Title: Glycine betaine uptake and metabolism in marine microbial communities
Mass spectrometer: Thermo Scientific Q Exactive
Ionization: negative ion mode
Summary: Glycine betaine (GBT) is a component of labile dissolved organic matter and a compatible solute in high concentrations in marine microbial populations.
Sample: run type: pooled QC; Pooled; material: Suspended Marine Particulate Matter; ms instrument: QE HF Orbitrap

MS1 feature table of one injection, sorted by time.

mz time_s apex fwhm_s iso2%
133.9840 1134 1.3e5 25 -
222.9145 1136 1.8e5 48 -
165.0185 1136 1.5e5 15 -
173.1035 1136 1.3e5 8 -
137.0345 1137 2.9e5 5 -
166.0613 1137 2.6e5 15 -
94.0034 1137 2.1e5 7 -
146.0349 1137 1.7e5 15 -
96.0079 1137 1.6e5 35 -
204.0885 1137 1.6e5 7 -
178.0615 1137 1.3e5 13 -
112.9981 1137 1.3e5 18 -
123.0188 1137 1.3e5 8 -
60.8696 1138 6.6e5 11 -
60.9568 1138 3.1e5 53 -
101.0232 1138 9.7e4 10 -
92.0242 1139 9.0e5 15 -
66.0085 1139 8.9e5 12 -
134.0349 1139 6.9e5 14 -
123.0552 1139 6.3e5 13 -
107.0239 1139 6.0e5 10 -
110.0348 1139 5.1e5 10 -
65.9972 1139 4.1e5 13 -
111.0188 1139 3.4e5 10 -
160.0507 1139 2.7e5 22 -
152.0456 1139 2.5e5 12 -
67.0289 1139 2.5e5 15 -
184.0621 1139 2.2e5 15 -
76.9867 1139 2.0e5 15 -
60.9738 1139 1.8e5 27 -
193.0724 1139 1.8e5 7 -
104.0242 1139 1.8e5 8 -
191.0568 1139 1.7e5 17 -
108.0555 1139 1.7e5 5 -
179.0566 1139 1.6e5 11 -
96.0555 1139 1.6e5 15 -
205.0726 1139 1.6e5 8 -
228.0887 1139 1.5e5 8 -
151.0503 1139 1.4e5 10 -
133.0589 1139 1.3e5 10 -
120.0191 1139 1.3e5 11 -
101.0344 1139 1.3e5 11 -
115.0137 1139 1.3e5 8 -
151.0615 1139 1.2e5 9 -
98.0347 1139 1.2e5 13 -
164.0819 1139 1.2e5 14 -
110.0235 1139 1.1e5 12 -
63.9994 1140 1.5e5 7 -
100.0028 1140 1.4e5 19 -
117.0186 1140 1.3e5 29 -
95.0239 1141 5.0e5 13 -
125.0345 1141 3.5e5 11 -
69.0081 1141 2.7e5 13 -
173.0824 1141 2.6e5 13 -
161.0459 1141 2.3e5 11 -
113.0344 1141 2.1e5 8 -
164.0456 1141 2.0e5 11 -
84.0190 1141 1.8e5 12 -
94.0285 1141 1.5e5 15 -
110.0429 1141 1.5e5 13 -
161.0825 1141 1.2e5 8 -
122.9663 1141 9.8e4 9 -
136.0505 1142 8.3e5 15 -
105.0446 1142 6.2e5 14 -
82.0398 1142 5.3e5 15 -
108.0191 1142 4.4e5 17 -
139.0502 1142 2.5e5 14 -
114.0185 1142 2.3e5 42 -
135.0553 1142 2.2e5 8 -
227.9156 1142 1.9e5 8 -
140.0455 1142 1.8e5 12 -
201.0776 1142 1.7e5 15 -
134.0713 1142 1.6e5 9 -
138.0298 1142 1.6e5 16 -
72.9918 1142 1.5e5 10 -
127.0501 1142 1.4e5 15 -
112.0392 1142 1.1e5 7 -
183.0667 1142 9.1e4 8 -
80.0104 1143 1.6e5 11 -
60.9791 1144 5.1e5 5 -
134.9809 1144 9.5e4 12 -
105.9347 1145 1.2e5 17 -
61.0165 1148 8.5e5 17 -
88.0027 1148 1.7e5 29 -
101.0344 1148 1.1e5 8 -
60.8696 1148 7.5e5 17 -
227.9110 1148 2.2e5 63 -
112.9980 1149 1.2e5 10 -
72.0078 1151 1.8e5 69 -
165.0185 1151 1.0e5 21 -
61.0367 1152 1.7e5 8 -
129.0294 1153 1.2e5 11 -
66.0085 1155 8.9e5 6 -
148.0506 1155 8.9e5 6 -
107.0432 1155 4.5e5 6 -
172.0621 1155 2.8e5 8 -
76.0027 1155 2.4e5 14 -
152.0456 1155 2.3e5 15 -
72.9919 1155 1.4e5 7 -
61.0092 1158 1.7e5 13 -
190.9743 1158 1.2e5 10 -
96.9686 1160 1.7e5 64 -
134.9807 1160 1.1e5 12 -
61.0037 1161 6.1e5 5 -
61.0048 1161 2.4e5 4 -
141.0005 1161 1.0e5 8 -
304.9205 1161 9.9e4 7 -
121.0508 1162 8.2e5 8 -
134.0349 1162 8.0e5 8 -
130.0399 1162 7.2e5 6 -
118.0399 1162 6.5e5 6 -
133.0509 1162 6.1e5 9 -
157.0510 1162 5.5e5 5 -
150.0663 1162 5.5e5 15 -
189.0774 1162 3.9e5 6 -
186.0779 1162 3.6e5 5 -
177.0774 1162 3.2e5 5 -
202.0729 1162 2.7e5 9 -
173.0460 1162 2.4e5 8 -
146.0349 1162 2.3e5 17 -
201.0777 1162 2.1e5 11 -
227.9138 1162 1.9e5 58 -
94.0286 1162 1.4e5 5 -
120.0191 1162 1.3e5 11 -
225.0891 1162 1.1e5 8 -
82.0286 1163 8.4e5 7 -
105.0446 1163 7.9e5 8 -
107.0239 1163 7.3e5 5 -
123.0552 1163 6.9e5 6 -
108.0191 1163 6.9e5 4 -
95.0239 1163 6.3e5 7 -
90.0085 1163 6.3e5 5 -
175.0618 1163 6.0e5 7 -
124.0505 1163 5.5e5 6 -
65.9972 1163 5.2e5 5 -
110.0347 1163 5.2e5 7 -
149.0458 1163 5.0e5 8 -
121.0396 1163 4.8e5 5 -
162.0664 1163 4.8e5 7 -
93.0082 1163 4.8e5 5 -
138.0662 1163 4.1e5 7 -
125.0345 1163 3.9e5 6 -
97.0395 1163 3.6e5 9 -
187.0619 1163 3.6e5 7 -
160.0507 1163 3.4e5 6 -
137.0346 1163 2.9e5 8 -
166.0613 1163 2.7e5 8 -
116.0242 1163 2.6e5 13 -
144.0557 1163 2.6e5 16 -
89.0133 1163 2.5e5 21 -
184.0621 1163 2.3e5 10 -
123.0188 1163 2.1e5 14 -
108.0555 1163 2.0e5 16 -
96.0079 1163 1.9e5 10 -
127.0502 1163 1.9e5 14 -
117.0187 1163 1.8e5 15 -
134.0713 1163 1.8e5 23 -
135.0553 1163 1.8e5 18 -
188.0571 1163 1.7e5 15 -
100.0392 1163 1.6e5 31 -
165.0773 1163 1.6e5 12 -
161.0824 1163 1.4e5 10 -
60.9792 1164 2.8e5 24 -
60.9738 1164 1.6e5 19 -
253.9027 1165 1.4e5 11 -
108.0384 1165 1.3e5 14 -
286.8884 1165 1.0e5 8 -
151.0503 1165 1.0e5 9 -
214.9331 1165 1.2e5 7 -
60.9667 1166 9.5e5 9 -
169.0512 1167 9.5e4 8 -
105.9347 1168 2.8e5 10 -
131.0352 1170 8.6e5 5 -
130.0399 1170 5.8e5 7 -
216.0887 1170 2.2e5 12 -
61.9982 1170 1.9e5 13 -
198.0780 1171 2.6e5 3 -
133.0590 1171 1.7e5 14 -
213.0728 1171 1.6e5 28 -
96.0555 1171 1.4e5 6 -
249.9701 1173 1.5e5 91 -
338.8959 1173 8.2e4 8 -
60.8696 1174 7.9e5 14 -
265.9101 1174 2.0e5 32 -
61.1144 1175 8.2e5 26 -
84.0078 1175 1.7e5 14 -
60.9786 1176 2.2e5 18 -
138.0186 1176 1.4e5 40 -
128.0342 1176 9.8e4 9 -
80.9639 1177 8.6e5 105 -
72.9918 1178 1.2e5 7 -
203.9282 1178 1.1e5 8 -
112.9980 1179 1.6e5 10 -
129.0910 1179 1.5e5 31 -
60.8696 1181 7.3e5 14 -
162.9592 1181 1.0e5 8 -
96.0079 1181 2.0e5 14 -
228.0888 1181 1.2e5 17 -
190.9743 1184 1.4e5 13 -
134.9808 1185 1.2e5 26 -
108.0385 1186 1.5e5 20 -
188.0570 1186 1.1e5 13 -
243.1000 1186 1.1e5 5 -
178.0615 1187 1.7e5 17 -
193.0724 1187 1.5e5 9 -
61.0268 1188 2.9e5 34 -
141.0003 1188 1.3e5 19 -
131.0352 1189 9.1e5 7 -
121.0508 1189 8.9e5 10 -
118.0399 1189 7.2e5 8 -
121.0395 1189 4.3e5 12 -
189.0774 1189 4.2e5 7 -
135.0553 1189 3.0e5 4 -
201.0776 1189 2.2e5 28 -
173.0824 1189 2.2e5 20 -
191.0568 1189 2.1e5 15 -
117.0187 1189 2.1e5 12 -
89.0133 1189 1.9e5 12 -
134.0713 1189 1.9e5 17 -
185.0826 1189 1.8e5 13 -
133.0590 1189 1.8e5 37 -
183.0668 1189 1.4e5 28 -
96.0555 1189 1.3e5 11 -
174.0664 1189 1.3e5 7 -
227.9096 1190 2.0e5 27 -
165.0184 1190 1.2e5 33 -
114.9350 1191 1.5e5 66 -
135.9440 1191 1.4e5 9 -
112.9981 1191 1.2e5 24 -
214.9332 1191 1.0e5 10 -
60.8696 1192 7.8e5 4 -
188.9537 1192 1.9e5 17 -
88.0028 1192 1.3e5 13 -
138.0186 1194 1.9e5 4 -
61.0267 1196 2.1e5 5 -
123.9009 1196 1.6e5 84 -
240.9459 1196 8.8e4 9 -
76.0027 1198 2.4e5 12 -
67.0289 1198 1.8e5 16 -
94.0286 1198 1.5e5 30 -
96.0555 1198 1.3e5 8 -
131.0353 1198 8.3e5 5 -
122.0348 1198 6.3e5 8 -
105.0446 1198 5.9e5 8 -
118.0399 1198 5.7e5 7 -
175.0618 1198 4.6e5 8 -
177.0774 1198 3.4e5 5 -
90.0085 1198 3.3e5 8 -
119.0239 1198 2.4e5 8 -
160.0507 1198 2.4e5 12 -
210.0781 1198 1.8e5 19 -
123.0188 1198 1.6e5 14 -
184.0620 1198 1.5e5 13 -
156.0558 1198 1.4e5 10 -
174.0665 1198 1.2e5 8 -
205.0726 1198 1.0e5 5 -
151.0504 1198 9.5e4 8 -
225.0890 1198 8.7e4 7 -
124.0505 1199 4.9e5 16 -
99.0188 1199 3.9e5 24 -
127.0502 1199 1.5e5 21 -
100.0028 1199 1.3e5 44 -
138.0298 1199 1.2e5 16 -
80.0105 1199 1.2e5 25 -
204.0887 1199 1.2e5 8 -
115.0137 1199 1.1e5 13 -
346.8774 1199 9.5e4 8 -
102.0548 1200 9.5e4 12 -
61.0268 1201 2.6e5 25 -
89.0231 1201 1.4e5 8 -
129.0295 1201 7.5e4 10 -
60.8696 1202 7.0e5 12 -
94.0034 1203 1.9e5 23 -
137.0457 1203 1.7e5 19 -
84.0191 1203 1.7e5 37 -
108.0555 1203 1.6e5 15 -
164.0821 1203 1.2e5 31 -
165.0773 1203 1.1e5 13 -
61.0165 1204 8.8e5 8 -
60.9825 1204 8.2e5 8 -
60.9735 1204 1.8e5 10 -
117.0187 1204 1.3e5 9 -
223.9248 1204 1.1e5 8 -
244.9031 1205 1.2e5 8 -
61.9982 1207 2.1e5 12 -
61.0023 1208 4.2e5 12 -
107.0371 1208 1.3e5 19 -
253.9025 1209 2.3e5 20 -
134.9808 1210 1.4e5 11 -
61.0270 1211 2.8e5 32 -
256.9109 1211 2.0e5 45 -
146.0714 1211 1.9e5 16 -
60.8695 1212 7.8e5 9 -
61.0053 1212 1.8e5 7 -
141.0004 1212 8.4e4 4 -
84.0078 1213 1.6e5 18 -
96.9685 1214 1.7e5 29 -
205.0724 1214 1.2e5 10 -
89.0231 1214 1.1e5 12 -
110.0235 1214 8.7e4 6 -
214.9333 1214 1.4e5 22 -
80.0105 1214 1.2e5 8 -
148.9609 1215 3.9e5 199 -
60.8696 1217 7.2e5 4 -
113.0345 1217 2.8e5 10 -
76.9867 1217 2.6e5 33 -
67.0289 1217 2.4e5 7 -
72.9918 1217 2.1e5 8 -
98.0347 1217 1.4e5 4 -
151.0616 1217 1.0e5 5 -
128.0341 1217 9.3e4 10 -
117.0185 1220 1.6e5 41 -
61.9981 1221 1.8e5 8 -
338.8955 1221 9.2e4 8 -
88.0027 1222 1.3e5 25 -
175.0617 1224 6.3e5 7 -
186.0778 1224 5.7e5 5 -
177.0774 1224 3.7e5 6 -
152.0456 1224 2.7e5 31 -
150.0299 1224 2.1e5 11 -
127.0502 1224 1.9e5 14 -
120.0191 1224 1.9e5 11 -
185.0824 1224 1.2e5 13 -
112.0392 1224 1.1e5 16 -
133.0590 1224 1.1e5 16 -
141.0004 1224 1.0e5 10 -
61.0165 1225 7.8e5 9 -
60.9568 1226 3.1e5 6 -
61.0358 1226 2.5e5 91 -
101.0232 1226 1.5e5 110 -
214.9333 1227 1.6e5 19 -
102.0548 1227 1.0e5 17 -
156.0559 1227 8.0e4 8 -
61.0038 1228 5.6e5 7 -
244.9033 1228 1.7e5 12 -
105.9347 1228 1.4e5 14 -
162.0298 1228 6.4e4 8 -
131.0352 1229 9.7e5 5 -
148.0506 1229 9.3e5 7 -
163.0616 1229 9.2e5 6 -
120.0555 1229 8.3e5 5 -
105.0446 1229 8.1e5 5 -
157.0510 1229 7.4e5 4 -
130.0399 1229 7.0e5 4 -
90.0085 1229 6.2e5 4 -
133.0508 1229 5.8e5 10 -
82.0398 1229 5.5e5 14 -
159.0667 1229 5.5e5 4 -
171.0667 1229 5.3e5 7 -
95.0238 1229 5.2e5 5 -
147.0666 1229 5.2e5 4 -
186.0777 1229 4.9e5 4 -
121.0396 1229 4.7e5 4 -
189.0775 1229 4.6e5 5 -
124.0505 1229 4.4e5 7 -
162.0664 1229 4.4e5 6 -
110.0348 1229 4.3e5 5 -
107.0432 1229 4.2e5 5 -
149.0459 1229 3.9e5 5 -
93.0081 1229 3.9e5 10 -
119.0239 1229 3.3e5 7 -
187.0618 1229 3.3e5 5 -
161.0459 1229 3.3e5 8 -
201.0775 1229 3.2e5 8 -
146.0349 1229 3.2e5 11 -
138.0662 1229 3.2e5 9 -
160.0507 1229 3.0e5 18 -
190.0728 1229 2.9e5 9 -
111.0188 1229 2.8e5 18 -
166.0613 1229 2.7e5 14 -
135.0553 1229 2.5e5 12 -
173.0824 1229 2.4e5 30 -
116.0243 1229 2.4e5 19 -
146.0714 1229 2.3e5 6 -
210.0780 1229 2.3e5 11 -
184.0621 1229 2.2e5 12 -
60.9786 1229 2.1e5 27 -
96.0555 1229 2.1e5 22 -
216.0886 1229 2.0e5 16 -
178.0615 1229 1.9e5 10 -
183.0669 1229 1.8e5 10 -
272.9242 1229 1.7e5 53 -
191.0569 1229 1.5e5 4 -
89.0132 1230 1.4e5 8 -
61.0092 1230 1.9e5 31 -
123.9009 1230 1.2e5 24 -
112.9981 1232 1.4e5 19 -
227.9088 1233 2.2e5 85 -
88.0391 1233 1.3e5 8 -
286.8885 1233 1.2e5 8 -
249.9701 1234 1.4e5 19 -
223.9251 1234 1.0e5 9 -
61.0017 1235 8.0e5 4 -
60.8696 1235 6.1e5 6 -
100.9844 1235 3.7e5 75 -
100.0392 1235 1.9e5 25 -
96.9685 1235 1.2e5 6 -
232.9240 1235 1.1e5 5 -
80.0105 1235 9.3e4 11 -
214.0800 1236 1.7e5 35 -
